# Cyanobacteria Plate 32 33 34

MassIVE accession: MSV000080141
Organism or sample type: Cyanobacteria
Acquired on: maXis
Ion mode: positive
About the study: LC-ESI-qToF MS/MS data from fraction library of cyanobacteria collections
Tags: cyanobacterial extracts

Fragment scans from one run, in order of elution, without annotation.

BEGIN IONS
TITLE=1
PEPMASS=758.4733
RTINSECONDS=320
133.084 2
134.090 1
278.221 1
331.171 1
737.496 2
754.519 4
755.515 3
756.515 2
758.474 100
END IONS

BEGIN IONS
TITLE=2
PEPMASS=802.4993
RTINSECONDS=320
133.083 3
234.193 4
798.542 3
799.562 3
802.498 100
END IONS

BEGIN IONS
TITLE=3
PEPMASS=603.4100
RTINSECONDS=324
121.064 15
133.086 33
147.080 20
165.090 11
177.112 35
221.138 14
233.189 31
255.160 10
265.167 13
277.215 50
278.219 16
321.241 25
322.243 11
357.297 25
379.282 21
491.282 25
492.288 10
603.409 100
END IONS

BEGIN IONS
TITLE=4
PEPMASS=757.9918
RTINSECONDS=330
125.097 14
157.122 33
167.107 9
182.117 6
236.164 18
262.177 7
284.195 7
294.206 46
295.210 11
306.181 27
307.166 24
324.191 100
325.197 22
326.233 40
327.234 11
355.233 6
411.295 12
482.337 7
END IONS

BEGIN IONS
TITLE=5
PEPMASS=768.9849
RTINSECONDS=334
125.097 11
157.121 51
158.127 10
167.106 17
208.168 16
236.164 32
266.211 11
294.206 78
295.211 19
306.180 14
324.192 100
325.192 18
326.231 83
327.236 13
346.173 100
347.176 28
678.929 9
752.968 14
END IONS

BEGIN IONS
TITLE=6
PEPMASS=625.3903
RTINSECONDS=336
105.070 8
199.095 7
245.936 7
247.926 8
311.946 6
331.957 12
333.948 6
351.955 11
393.970 8
413.978 13
475.997 8
477.989 10
540.004 17
541.005 12
558.014 6
622.027 100
623.029 29
625.392 70
END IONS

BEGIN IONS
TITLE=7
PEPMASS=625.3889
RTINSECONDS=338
105.071 13
199.091 7
270.987 13
290.927 6
331.962 8
333.952 8
393.973 18
413.978 8
475.994 6
477.992 9
478.985 6
540.005 9
541.015 6
609.243 6
622.030 100
622.831 8
623.032 38
625.393 49
END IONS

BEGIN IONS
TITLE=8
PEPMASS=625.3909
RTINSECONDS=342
185.947 6
245.933 6
247.934 9
269.936 6
274.934 6
289.938 6
331.950 8
349.960 7
351.956 8
393.967 6
415.965 5
475.995 7
540.007 18
541.007 5
558.014 5
622.026 100
623.028 47
625.391 78
END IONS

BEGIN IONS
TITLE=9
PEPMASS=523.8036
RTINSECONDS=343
103.056 7
105.069 100
106.075 12
121.064 9
133.085 11
165.090 12
177.114 12
199.093 10
210.111 5
225.125 22
251.144 8
301.167 6
411.228 10
523.799 13
END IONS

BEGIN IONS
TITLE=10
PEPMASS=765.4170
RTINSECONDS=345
135.079 6
157.122 8
236.160 5
242.146 5
246.107 5
285.242 6
294.209 8
324.188 8
325.197 7
326.231 10
338.170 14
346.173 7
765.415 100
END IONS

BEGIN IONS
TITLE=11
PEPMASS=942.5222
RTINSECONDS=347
105.071 8
226.128 8
515.318 7
615.350 6
938.569 18
939.570 8
942.524 100
END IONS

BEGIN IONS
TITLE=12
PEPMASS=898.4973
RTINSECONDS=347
894.543 7
898.500 100
END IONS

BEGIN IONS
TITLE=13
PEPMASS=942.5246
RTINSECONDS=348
105.069 10
938.567 22
939.585 8
940.572 8
942.527 100
END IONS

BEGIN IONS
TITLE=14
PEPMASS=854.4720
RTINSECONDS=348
852.457 10
854.475 100
END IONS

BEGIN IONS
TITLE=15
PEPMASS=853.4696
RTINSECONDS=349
105.070 4
106.070 4
121.067 3
133.085 6
221.141 3
225.128 8
833.507 3
849.515 11
850.520 9
851.505 3
853.470 100
END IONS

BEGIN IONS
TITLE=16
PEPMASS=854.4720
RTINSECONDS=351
850.516 12
854.476 100
END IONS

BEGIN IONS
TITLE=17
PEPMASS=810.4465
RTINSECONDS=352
225.131 5
271.154 5
273.129 3
325.240 4
391.198 3
806.500 5
807.549 6
810.446 100
END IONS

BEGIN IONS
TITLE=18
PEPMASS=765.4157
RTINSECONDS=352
157.119 5
167.109 8
214.112 7
262.175 7
285.247 5
296.225 7
324.197 12
326.236 10
331.172 5
346.176 6
607.403 4
761.466 9
762.461 5
763.507 7
765.418 100
END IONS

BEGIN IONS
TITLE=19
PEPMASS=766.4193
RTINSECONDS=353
125.096 8
155.069 6
157.124 7
197.129 5
236.165 6
243.123 5
307.163 8
321.139 8
324.199 6
326.232 8
327.230 7
338.178 6
346.177 6
419.214 7
435.219 5
762.460 5
764.515 10
766.420 100
END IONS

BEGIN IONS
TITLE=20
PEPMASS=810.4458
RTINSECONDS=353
519.337 12
807.502 15
807.567 14
808.529 11
810.446 100
END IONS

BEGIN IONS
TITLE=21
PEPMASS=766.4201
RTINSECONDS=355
125.096 11
154.121 10
157.119 8
167.109 7
232.089 6
241.197 5
271.143 7
306.185 9
324.188 13
326.235 9
331.176 9
338.175 6
346.174 7
539.287 6
762.465 11
763.517 11
764.515 8
766.420 100
END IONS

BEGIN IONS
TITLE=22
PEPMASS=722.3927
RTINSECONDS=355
441.195 11
722.391 100
END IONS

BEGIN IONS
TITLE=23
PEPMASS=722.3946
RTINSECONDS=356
133.097 9
155.069 8
214.119 9
644.002 10
718.429 9
722.395 100
END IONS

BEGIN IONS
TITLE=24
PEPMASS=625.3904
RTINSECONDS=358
245.934 7
247.938 12
289.940 7
329.964 5
331.953 9
349.962 8
352.951 6
393.967 6
455.980 5
475.994 9
477.990 7
540.000 8
541.007 9
558.025 7
622.029 100
622.107 7
623.031 37
625.391 38
END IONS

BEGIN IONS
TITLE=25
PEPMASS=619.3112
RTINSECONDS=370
125.992 15
246.922 15
274.932 15
285.953 15
289.945 21
290.925 15
329.964 14
331.957 15
351.964 14
393.294 22
393.969 24
413.980 28
415.979 23
455.986 58
477.988 37
540.004 100
541.018 14
558.017 26
END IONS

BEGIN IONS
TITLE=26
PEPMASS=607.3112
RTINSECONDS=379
214.135 7
341.052 7
381.296 23
382.298 11
504.179 5
518.203 5
520.195 5
578.215 6
579.216 5
604.226 4
605.231 7
605.421 100
607.313 45
END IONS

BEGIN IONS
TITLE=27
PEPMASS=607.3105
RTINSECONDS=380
381.295 39
382.300 11
492.205 5
499.205 7
529.222 6
605.420 100
607.310 88
END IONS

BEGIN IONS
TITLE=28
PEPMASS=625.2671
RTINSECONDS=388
265.944 5
267.943 9
287.944 8
331.953 8
351.961 8
373.966 7
393.969 13
395.961 6
413.978 7
455.994 5
475.985 10
477.004 5
477.993 6
540.003 17
541.013 7
622.029 100
623.027 49
623.263 7
END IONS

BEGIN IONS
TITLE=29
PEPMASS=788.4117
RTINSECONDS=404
103.025 12
147.047 14
241.098 15
285.244 16
335.249 14
784.456 27
785.448 20
788.414 100
END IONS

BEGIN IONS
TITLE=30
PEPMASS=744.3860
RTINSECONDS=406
742.477 12
744.387 100
END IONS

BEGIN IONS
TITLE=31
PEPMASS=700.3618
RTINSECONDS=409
105.077 10
241.095 14
322.179 10
463.968 10
698.425 11
700.361 100
END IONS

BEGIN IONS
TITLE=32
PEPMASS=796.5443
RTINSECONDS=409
133.085 9
311.256 9
792.597 13
796.544 100
END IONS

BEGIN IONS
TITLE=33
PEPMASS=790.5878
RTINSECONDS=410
133.085 38
134.092 6
177.110 15
313.266 10
327.198 7
539.285 5
591.360 24
592.385 8
773.558 7
790.586 100
END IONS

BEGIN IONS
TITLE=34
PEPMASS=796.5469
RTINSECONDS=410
311.259 7
792.592 8
796.546 100
END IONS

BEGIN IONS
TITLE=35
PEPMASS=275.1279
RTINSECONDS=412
105.070 40
133.086 13
169.085 13
182.096 100
183.099 38
END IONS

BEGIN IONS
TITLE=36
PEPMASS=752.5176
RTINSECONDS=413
100.115 4
228.100 4
276.164 4
345.212 7
373.211 9
518.327 4
748.562 5
752.520 100
END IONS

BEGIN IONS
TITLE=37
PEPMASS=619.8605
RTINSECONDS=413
105.069 100
106.073 18
209.140 13
248.920 13
251.139 14
331.956 15
393.968 21
415.971 14
457.428 14
459.438 25
475.987 15
477.986 36
521.307 22
540.005 50
545.219 16
558.011 22
617.885 16
619.861 31
END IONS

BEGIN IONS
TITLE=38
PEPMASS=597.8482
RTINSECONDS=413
103.059 7
105.069 100
106.073 6
133.085 8
149.094 12
185.078 5
251.141 10
298.165 9
355.318 7
373.328 14
433.238 5
485.269 5
499.345 7
537.300 5
595.869 10
597.849 36
END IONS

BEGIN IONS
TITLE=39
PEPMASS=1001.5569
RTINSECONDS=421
105.074 5
177.114 5
251.141 8
253.155 5
329.193 6
330.192 9
810.368 5
996.599 8
997.606 21
998.607 7
1001.561 100
END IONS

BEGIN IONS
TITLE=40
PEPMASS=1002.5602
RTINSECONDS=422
105.073 10
249.134 9
253.155 16
329.184 15
478.277 10
623.266 11
997.611 10
998.609 11
1002.560 100
END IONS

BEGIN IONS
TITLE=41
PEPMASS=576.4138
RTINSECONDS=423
105.070 10
501.219 10
576.414 100
END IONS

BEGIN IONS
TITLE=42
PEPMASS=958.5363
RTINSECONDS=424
105.071 9
106.076 5
185.080 5
243.129 7
251.138 8
303.261 5
330.196 6
373.208 8
523.273 5
773.441 6
953.587 8
954.583 14
955.577 5
958.535 100
END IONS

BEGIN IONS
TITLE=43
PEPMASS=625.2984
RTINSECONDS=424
267.937 6
274.932 7
351.960 9
413.979 8
414.967 6
455.987 6
465.241 6
475.990 7
477.986 8
539.999 12
541.006 6
552.275 6
558.021 9
592.234 8
622.028 100
623.029 43
623.258 7
625.304 19
END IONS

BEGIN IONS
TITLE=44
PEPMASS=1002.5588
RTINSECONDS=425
226.137 16
463.242 19
567.294 19
997.598 17
998.622 27
999.584 15
1002.561 100
END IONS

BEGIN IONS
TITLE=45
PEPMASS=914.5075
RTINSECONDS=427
215.091 12
253.169 6
479.257 5
910.555 10
914.509 100
END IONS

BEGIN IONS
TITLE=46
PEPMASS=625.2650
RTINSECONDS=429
219.159 7
246.921 6
289.941 5
351.962 8
373.961 6
393.970 11
413.980 7
415.968 7
455.984 7
475.996 7
477.994 9
540.007 10
559.006 5
566.247 8
622.026 100
623.031 35
623.248 5
625.262 13
END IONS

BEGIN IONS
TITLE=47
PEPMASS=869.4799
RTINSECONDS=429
106.073 16
139.073 5
271.156 6
285.714 8
421.207 8
435.225 5
848.507 5
865.546 7
866.524 9
869.479 100
END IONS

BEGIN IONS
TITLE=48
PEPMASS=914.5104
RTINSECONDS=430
252.146 6
479.245 6
910.561 9
911.554 6
914.510 100
END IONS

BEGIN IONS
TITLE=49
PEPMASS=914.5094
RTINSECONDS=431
141.051 10
223.113 7
259.119 9
271.153 6
910.561 10
911.501 6
911.579 10
912.551 9
914.510 100
END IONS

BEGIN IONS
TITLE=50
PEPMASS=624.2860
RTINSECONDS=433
204.972 4
245.937 4
288.936 4
413.974 4
415.970 7
455.993 5
457.988 5
475.990 5
477.987 5
533.260 3
540.005 12
558.017 11
561.248 10
562.253 9
563.260 5
564.268 4
622.030 100
624.285 19
END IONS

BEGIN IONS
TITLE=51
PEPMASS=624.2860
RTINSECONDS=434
208.966 4
248.985 6
289.942 7
331.952 7
336.942 7
351.952 4
393.969 10
413.979 6
455.987 6
475.992 6
477.990 5
540.006 15
541.001 4
558.012 5
561.250 10
562.244 7
622.029 100
624.280 8
END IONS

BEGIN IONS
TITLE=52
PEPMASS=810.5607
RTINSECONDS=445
313.268 16
345.245 13
808.560 11
810.563 100
END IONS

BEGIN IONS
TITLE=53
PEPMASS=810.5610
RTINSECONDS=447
117.092 10
810.559 100
END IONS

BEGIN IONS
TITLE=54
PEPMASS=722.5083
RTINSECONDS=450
175.133 6
285.172 5
303.189 4
495.369 4
513.364 6
718.566 7
722.510 100
END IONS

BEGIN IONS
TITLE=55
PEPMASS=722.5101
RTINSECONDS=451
173.119 3
269.185 3
303.188 7
595.250 3
718.552 5
722.510 100
END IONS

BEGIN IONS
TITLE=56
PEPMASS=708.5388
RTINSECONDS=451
162.077 8
180.088 20
322.191 5
706.464 6
708.539 100
END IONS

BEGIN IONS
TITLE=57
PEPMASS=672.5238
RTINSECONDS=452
131.069 6
133.087 32
177.110 12
237.161 6
459.279 45
460.287 10
591.423 9
655.496 11
672.524 100
END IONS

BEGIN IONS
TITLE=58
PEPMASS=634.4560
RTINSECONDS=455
338.126 11
459.442 20
561.244 8
632.512 10
634.456 100
END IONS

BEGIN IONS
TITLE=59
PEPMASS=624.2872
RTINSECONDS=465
269.932 5
288.936 5
331.952 5
373.959 4
393.968 9
413.978 6
455.990 5
475.994 6
477.989 6
540.005 16
541.019 6
558.017 8
559.010 4
561.247 37
562.248 15
563.259 6
622.027 100
624.283 22
END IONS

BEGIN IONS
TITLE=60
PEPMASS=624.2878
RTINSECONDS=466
331.956 8
393.967 8
413.975 6
455.989 8
475.994 10
477.990 8
487.243 6
517.256 10
533.257 11
540.009 12
558.017 13
561.250 64
562.252 23
563.258 13
564.270 6
573.246 7
622.029 100
624.288 38
END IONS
